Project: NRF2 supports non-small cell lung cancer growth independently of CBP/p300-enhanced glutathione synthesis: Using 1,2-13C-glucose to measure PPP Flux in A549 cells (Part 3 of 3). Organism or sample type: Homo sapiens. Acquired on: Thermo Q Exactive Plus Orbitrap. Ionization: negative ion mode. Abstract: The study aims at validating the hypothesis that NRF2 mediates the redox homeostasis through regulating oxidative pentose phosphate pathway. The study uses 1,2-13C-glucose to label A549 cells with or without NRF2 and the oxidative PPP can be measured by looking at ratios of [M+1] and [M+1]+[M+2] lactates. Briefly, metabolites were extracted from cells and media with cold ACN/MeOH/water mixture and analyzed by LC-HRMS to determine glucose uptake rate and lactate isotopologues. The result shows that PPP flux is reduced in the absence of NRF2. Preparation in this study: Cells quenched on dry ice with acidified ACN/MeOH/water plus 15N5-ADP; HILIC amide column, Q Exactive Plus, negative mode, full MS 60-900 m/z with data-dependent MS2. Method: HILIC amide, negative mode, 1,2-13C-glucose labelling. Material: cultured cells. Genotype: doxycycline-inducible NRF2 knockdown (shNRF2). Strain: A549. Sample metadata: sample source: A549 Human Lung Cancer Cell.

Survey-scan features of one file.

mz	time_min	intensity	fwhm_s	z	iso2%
132.945	4.16	4.2e5	2	-	-
324.914	4.16	3.4e5	1	-	-
352.945	4.17	3.0e6	1	1	21
254.968	4.17	2.0e6	1	1	16
450.922	4.17	1.2e6	1	-	-
532.925	4.17	7.2e5	1	-	-
436.907	4.17	6.8e5	1	-	-
240.952	4.17	6.7e5	1	-	-
518.909	4.17	3.3e5	1	-	-
434.948	4.17	3.2e6	1	1	20
322.955	4.17	2.8e6	1	1	11
224.978	4.17	1.9e6	2	-	-
516.951	4.17	1.6e6	1	-	-
420.933	4.17	1.3e6	1	-	-
598.955	4.17	1.1e6	1	-	-
502.936	4.17	1.1e6	1	-	-
141.070	4.17	6.0e5	5	-	-
308.940	4.17	5.1e5	1	-	-
390.943	4.17	5.0e5	1	-	-
614.928	4.17	4.9e5	1	-	-
404.959	4.18	2.7e6	2	1	13
486.962	4.18	1.5e6	2	-	-
584.939	4.18	6.0e5	1	-	-
472.946	4.18	3.6e5	1	-	-
500.977	4.18	3.9e6	2	1	14
568.965	4.18	1.6e6	2	1	-
91.030	4.18	1.4e6	3	-	-
292.966	4.18	7.2e5	2	-	-
680.958	4.18	5.6e5	1	-	-
102.956	4.18	4.6e5	1	-	-
141.023	4.18	4.3e6	30	-	-
582.981	4.18	3.8e6	2	1	16
194.988	4.18	1.9e6	5	-	-
650.968	4.18	9.4e5	2	-	-
732.971	4.18	4.7e5	1	-	-
664.984	4.19	2.0e6	2	1	-
374.969	4.19	1.3e6	2	-	-
245.043	4.19	1.2e6	2	-	-
456.972	4.19	1.1e6	2	-	-
538.975	4.19	9.3e5	3	-	-
746.987	4.19	8.5e5	2	-	-
634.994	4.19	3.1e6	3	1	10
716.997	4.19	1.5e6	3	1	-
118.968	4.19	8.5e5	8	-	-
63.002	4.19	8.1e5	2	-	-
731.013	4.20	4.3e6	3	1	-
141.007	4.20	1.5e6	6	-	-
813.017	4.20	1.1e6	3	-	-
620.978	4.20	6.8e5	2	-	-
262.976	4.20	6.0e5	2	-	-
171.027	4.20	5.1e5	3	-	-
702.981	4.20	4.7e5	2	-	-
799.001	4.20	4.6e5	3	-	-
72.113	4.20	4.5e5	2	-	-
68.781	4.20	4.5e5	3	-	-
247.050	4.20	3.9e5	2	-	-
297.280	4.20	3.8e5	1	-	-
196.059	4.20	3.8e5	4	-	-
141.068	4.20	3.9e6	2	-	-
61.338	4.20	4.3e5	1	-	-
210.007	4.21	1.6e6	6	1	-
280.979	4.21	8.8e5	9	-	-
223.125	4.21	5.1e5	1	-	-
508.985	4.21	4.4e5	4	-	-
304.995	4.21	3.8e5	2	-	-
523.001	4.21	3.5e6	10	1	-
116.971	4.21	2.4e6	7	-	-
304.853	4.21	1.2e6	4	-	-
386.783	4.21	9.6e5	4	-	-
344.980	4.21	7.4e5	6	-	-
63.002	4.21	6.5e5	1	-	-
468.704	4.21	6.3e5	4	-	-
144.024	4.21	4.4e5	8	-	-
440.998	4.22	5.0e6	10	1	-
222.913	4.22	7.0e5	5	-	-
308.031	4.22	6.7e5	8	-	-
61.338	4.22	6.1e5	4	-	-
605.005	4.22	2.3e6	7	-	-
79.450	4.22	8.8e5	2	-	-
223.031	4.22	7.1e5	3	-	-
426.982	4.22	5.2e5	3	-	-
621.025	4.23	7.0e5	11	-	-
370.010	4.23	4.5e5	2	-	-
140.963	4.23	5.0e6	3	-	-
175.999	4.23	2.1e6	2	-	-
63.961	4.23	9.8e5	2	-	-
145.964	4.23	7.6e5	2	-	-
124.006	4.23	6.9e5	2	-	-
155.032	4.23	5.4e5	7	-	-
60.017	4.23	5.3e5	4	-	-
239.014	4.23	4.8e5	1	-	-
518.028	4.24	4.3e6	2	1	-
272.019	4.24	4.1e6	2	-	-
600.032	4.24	2.9e6	2	-	-
783.027	4.24	1.9e6	5	-	-
682.035	4.24	1.5e6	2	-	-
687.008	4.24	1.2e6	10	-	-
359.999	4.24	7.2e5	9	-	-
586.016	4.24	6.8e5	2	-	-
141.008	4.24	2.5e6	5	-	-
340.006	4.24	1.2e6	2	-	-
422.010	4.24	1.2e6	2	-	-
504.012	4.24	1.1e6	2	-	-
141.005	4.24	9.6e5	5	-	-
764.037	4.24	9.4e5	2	-	-
127.046	4.24	8.2e5	6	-	-
68.781	4.24	7.8e5	3	-	-
70.450	4.24	4.3e5	5	-	-
70.338	4.25	2.5e6	4	-	-
387.272	4.25	1.0e6	5	-	-
636.044	4.25	7.9e5	7	-	-
444.985	4.25	7.8e5	13	-	-
469.356	4.25	7.0e5	6	-	-
526.988	4.25	6.4e5	5	-	-
219.042	4.25	1.0e6	2	-	-
95.980	4.25	5.0e5	7	-	-
551.448	4.25	3.8e5	4	-	-
540.066	4.26	1.4e6	3	-	-
305.195	4.26	1.2e6	6	-	-
223.127	4.26	7.5e5	7	-	-
432.027	4.26	6.4e5	2	-	-
784.030	4.26	4.1e5	3	-	-
744.066	4.26	3.0e6	2	-	-
484.040	4.26	2.9e6	2	-	-
648.047	4.26	1.5e6	3	-	-
238.031	4.26	9.6e5	3	-	-
213.057	4.26	8.2e5	5	-	-
64.452	4.26	5.0e5	1	-	-
404.043	4.26	5.0e5	1	-	-
199.069	4.26	4.0e6	2	-	-
566.043	4.26	2.3e6	3	-	-
363.077	4.26	1.5e6	2	-	-
241.080	4.26	9.4e5	2	-	-
609.086	4.26	8.9e5	1	-	-
372.999	4.26	5.9e5	3	-	-
320.034	4.27	3.2e6	2	-	-
445.079	4.27	2.0e6	2	-	-
458.063	4.27	1.9e6	3	-	-
527.083	4.27	1.4e6	2	-	-
514.030	4.27	5.3e5	2	-	-
64.452	4.27	4.7e5	1	-	-
73.564	4.27	3.6e5	1	-	-
402.037	4.27	3.5e6	3	-	-
620.024	4.27	2.5e6	21	-	-
376.060	4.27	2.3e6	4	-	-
294.058	4.27	2.1e6	4	-	-
70.450	4.27	4.7e5	2	-	-
171.027	4.27	3.7e5	2	-	-
61.338	4.28	8.4e5	6	-	-
288.008	4.28	6.4e5	4	-	-
362.045	4.28	4.8e5	3	-	-
786.082	4.28	4.0e5	2	-	-
163.051	4.28	3.8e5	2	-	-
130.061	4.28	2.4e6	2	-	-
704.083	4.28	1.4e6	3	-	-
198.038	4.28	1.2e6	3	-	-
198.049	4.28	1.1e6	2	-	-
82.002	4.28	9.6e5	6	-	-
550.989	4.28	7.9e5	2	-	-
468.701	4.28	7.2e5	6	-	-
68.781	4.28	6.1e5	3	-	-
454.997	4.28	5.7e5	6	-	-
799.048	4.28	4.5e5	5	-	-
622.082	4.29	1.6e6	2	-	-
241.092	4.29	8.6e5	2	-	-
458.077	4.29	3.2e6	2	-	-
294.069	4.29	3.2e6	2	-	-
141.028	4.29	1.1e6	2	-	-
90.046	4.29	1.1e6	2	-	-
222.912	4.29	7.1e5	8	-	-
376.072	4.30	4.4e6	2	-	-
386.781	4.30	1.2e6	6	-	-
362.056	4.30	7.2e5	2	-	-
223.034	4.30	4.1e5	1	-	-
109.985	4.30	3.4e5	3	-	-
540.079	4.30	2.2e6	2	-	-
304.851	4.30	1.4e6	6	-	-
386.993	4.30	7.7e5	22	-	-
526.988	4.30	7.3e5	6	-	-
387.052	4.31	1.9e6	28	-	-
457.019	4.31	1.4e6	8	-	-
469.064	4.31	1.3e6	22	-	-
223.031	4.31	7.8e5	8	-	-
68.781	4.31	7.1e5	3	-	-
550.615	4.31	5.1e5	4	-	-
635.041	4.31	3.5e6	20	-	-
195.050	4.31	1.3e6	6	-	-
554.041	4.31	8.2e5	10	-	-
248.999	4.32	7.1e5	1	-	-
73.028	4.32	3.8e5	4	-	-
413.005	4.32	4.6e5	2	-	-
880.049	4.32	4.2e5	2	-	-
61.226	4.33	1.5e6	13	-	-
126.995	4.33	6.1e5	6	-	-
577.010	4.33	4.5e5	1	-	-
111.019	4.33	3.5e5	2	-	-
307.028	4.33	5.2e6	28	-	-
70.338	4.33	3.0e6	17	-	-
79.450	4.33	1.4e6	3	-	-
61.338	4.33	9.3e5	3	-	-
166.995	4.33	6.4e5	2	-	-
127.047	4.33	6.2e5	9	-	-
70.450	4.33	6.0e5	1	-	-
117.258	4.33	5.3e5	22	-	-
364.060	4.34	4.4e6	3	-	-
879.045	4.34	1.4e6	8	-	-
387.272	4.34	1.2e6	6	-	-
223.008	4.34	1.1e6	15	-	-
76.256	4.34	8.4e5	21	-	-
96.757	4.34	8.3e5	28	-	-
432.047	4.34	7.9e5	2	-	-
472.038	4.34	7.9e5	10	-	-
350.045	4.34	6.7e5	2	-	-
119.053	4.34	4.1e5	2	-	-
283.264	4.34	3.8e5	3	-	-
446.063	4.34	4.6e6	3	1	-
528.066	4.34	3.6e6	3	-	-
186.038	4.34	2.3e6	3	-	-
259.091	4.34	1.9e6	2	-	-
610.070	4.34	1.6e6	3	-	-
95.980	4.34	5.6e5	12	-	-
551.451	4.34	4.9e5	6	-	-
774.076	4.35	4.7e5	2	-	-
179.037	4.35	3.6e5	1	-	-
282.057	4.35	4.0e6	3	1	-
514.051	4.35	4.6e5	2	-	-
144.023	4.35	4.5e5	3	-	-
268.041	4.35	4.4e5	3	-	-
692.073	4.36	1.1e6	4	-	-
469.358	4.37	7.7e5	7	-	-
70.450	4.37	5.5e5	2	-	-
79.450	4.37	1.3e6	3	-	-
469.002	4.37	9.7e5	16	-	-
70.337	4.37	8.5e5	17	-	-
117.018	4.37	6.9e5	2	-	-
119.034	4.37	5.5e5	7	-	-
553.038	4.37	5.3e6	21	-	-
225.024	4.37	2.0e6	29	-	-
387.006	4.37	1.7e6	23	-	-
61.338	4.37	8.9e5	5	-	-
362.982	4.37	8.4e5	14	-	-
799.048	4.37	6.5e5	3	-	-
137.759	4.37	3.5e5	2	-	-
305.038	4.38	1.2e6	3	-	-
305.047	4.38	7.6e5	2	-	-
341.109	4.39	1.2e6	2	-	-
155.001	4.39	5.5e5	8	-	-
304.995	4.39	3.9e5	4	-	-
580.059	4.39	2.7e6	3	1	-
662.062	4.39	1.6e6	3	1	-
155.031	4.39	7.6e5	5	-	-
744.065	4.39	7.2e5	2	-	-
95.980	4.39	4.8e5	7	-	-
636.043	4.39	4.2e5	5	-	-
498.056	4.40	4.8e6	2	1	-
252.046	4.40	2.2e6	2	-	-
215.064	4.40	5.1e5	1	-	-
158.938	4.40	4.1e5	3	-	-
115.002	4.40	5.0e5	1	-	-
648.047	4.40	4.8e6	3	1	-
238.031	4.40	4.3e6	3	1	-
306.019	4.40	1.1e6	3	-	-
370.011	4.40	7.9e5	5	-	-
468.702	4.40	7.6e5	8	-	-
197.006	4.40	5.0e5	2	-	-
730.050	4.41	2.2e6	3	1	-
386.780	4.41	1.1e6	7	-	-
222.912	4.41	7.5e5	8	-	-
142.011	4.41	1.4e6	3	-	-
812.053	4.41	8.6e5	2	-	-
68.781	4.41	5.7e5	2	-	-
73.028	4.41	5.6e5	10	-	-
168.989	4.41	4.8e5	2	-	-
62.895	4.41	4.1e5	2	-	-
703.028	4.41	3.4e5	2	-	-
404.043	4.42	3.9e5	2	-	-
430.068	4.42	1.7e6	2	-	-
304.851	4.42	1.3e6	7	-	-
79.450	4.42	1.1e6	4	-	-
184.058	4.43	3.6e6	2	-	-
102.055	4.43	2.3e6	3	-	-
348.065	4.43	1.8e6	2	-	-
512.071	4.43	1.2e6	3	-	-
266.062	4.43	8.1e5	2	-	-
320.997	4.43	6.0e5	4	-	-
283.264	4.43	3.9e5	1	-	-
799.046	4.44	6.0e5	2	-	-
141.030	4.44	7.5e5	3	-	-
524.005	4.44	5.6e5	2	-	-
288.008	4.44	4.3e5	5	-	-
124.000	4.44	5.3e6	30	-	-
101.023	4.44	3.6e5	2	-	-
305.038	4.45	1.3e6	6	-	-
626.115	4.45	8.6e5	2	-	-
387.060	4.45	7.4e5	4	-	-
166.043	4.45	5.3e5	2	-	-
708.118	4.45	4.7e5	1	-	-
158.938	4.45	4.6e5	6	-	-
246.042	4.45	6.2e5	3	-	-
454.997	4.45	5.2e5	4	-	-
366.089	4.45	4.8e5	2	-	-
448.093	4.45	4.6e5	2	-	-
380.106	4.46	3.8e6	2	-	-
544.112	4.46	1.5e6	2	-	-
284.087	4.46	8.7e5	3	-	-
90.046	4.46	4.2e5	4	-	-
462.109	4.46	2.7e6	2	-	-
127.046	4.47	6.3e5	7	-	-
294.983	4.47	5.2e5	2	-	-
637.081	4.47	4.0e6	2	1	-
387.274	4.47	1.0e6	8	-	-
801.087	4.47	9.8e5	2	-	-
167.043	4.47	8.5e5	2	-	-
196.022	4.47	5.9e5	2	-	-
126.955	4.47	4.1e5	2	-	-
551.453	4.47	3.5e5	5	-	-
360.029	4.47	2.4e6	2	-	-
719.085	4.47	1.9e6	3	-	-
442.032	4.47	1.6e6	2	-	-
413.053	4.47	1.5e6	2	-	-
305.196	4.47	1.3e6	7	-	-
331.050	4.47	1.3e6	2	-	-
524.036	4.47	1.2e6	2	-	-
249.047	4.47	8.7e5	2	-	-
606.039	4.47	8.7e5	2	-	-
223.127	4.47	6.8e5	9	-	-
469.359	4.47	6.1e5	8	-	-
688.042	4.47	6.1e5	1	-	-
362.036	4.47	4.8e5	1	-	-
278.026	4.48	2.9e6	2	1	22
127.050	4.48	2.5e6	2	-	-
313.113	4.48	1.6e6	2	-	-
256.044	4.48	1.3e6	2	-	-
128.034	4.48	9.0e5	3	-	-
395.116	4.48	5.5e5	2	-	-
126.995	4.48	5.2e5	4	-	-
141.027	4.48	1.1e6	7	-	-
155.032	4.49	4.4e5	5	-	-
687.008	4.50	6.1e5	5	-	-
223.031	4.50	7.9e5	3	-	-
70.450	4.51	4.0e5	4	-	-
79.450	4.51	1.0e6	2	-	-
272.086	4.51	8.7e5	2	-	-
137.759	4.51	3.5e5	3	-	-
97.025	4.51	3.5e5	3	-	-
61.338	4.51	8.0e5	9	-	-
197.057	4.51	7.5e5	12	-	-
179.037	4.51	4.2e5	3	-	-
268.041	4.52	5.0e6	3	1	-
231.060	4.52	2.2e6	2	-	-
799.048	4.52	4.1e5	3	-	-
550.614	4.52	3.7e5	2	-	-
141.964	4.52	3.4e5	3	-	-
172.022	4.52	2.3e6	2	-	-
119.016	4.52	9.2e5	6	-	-
283.264	4.52	5.5e5	5	-	-
95.024	4.52	4.4e5	2	-	-
258.071	4.53	2.5e6	2	-	-
199.033	4.53	2.0e6	4	-	-
304.851	4.53	1.2e6	6	-	-
336.029	4.53	8.7e5	3	-	-
281.037	4.53	8.5e5	3	-	-
481.040	4.53	6.2e5	3	-	-
254.026	4.53	5.6e5	2	-	-
470.015	4.53	4.7e5	2	-	-
656.997	4.53	3.7e5	2	-	-
541.062	4.53	5.0e6	3	1	-
623.064	4.53	3.1e6	4	-	-
113.034	4.53	3.1e6	3	-	-
705.068	4.53	1.9e6	3	-	-
285.082	4.53	1.2e6	2	-	-
386.780	4.53	1.0e6	6	-	-
527.046	4.53	9.9e5	3	-	-
79.450	4.53	9.4e5	2	-	-
305.000	4.53	8.8e5	6	-	-
222.912	4.53	7.3e5	8	-	-
469.002	4.53	7.1e5	3	-	-
468.700	4.53	6.2e5	5	-	-
691.052	4.53	3.7e5	2	-	-
252.046	4.53	3.7e5	2	-	-
445.043	4.54	1.2e6	3	-	-
363.040	4.54	8.5e5	3	-	-
563.043	4.54	8.4e5	2	-	-
787.071	4.54	7.3e5	3	-	-
317.035	4.54	7.3e5	3	-	-
372.998	4.54	5.1e5	4	-	-
114.018	4.54	8.9e5	3	-	-
399.037	4.54	8.5e5	3	-	-
320.997	4.54	4.4e5	5	-	-
739.001	4.54	3.4e5	3	-	-
76.256	4.54	7.2e5	7	-	-
171.027	4.55	4.1e5	2	-	-
678.054	4.55	3.0e6	3	1	-
500.032	4.55	1.3e6	3	-	-
664.040	4.55	6.6e5	3	-	-
149.055	4.56	2.7e6	1	-	-
582.035	4.56	9.6e5	3	-	-
624.065	4.56	8.5e5	3	-	-
760.058	4.56	7.2e5	5	-	-
150.058	4.56	1.7e6	1	-	-
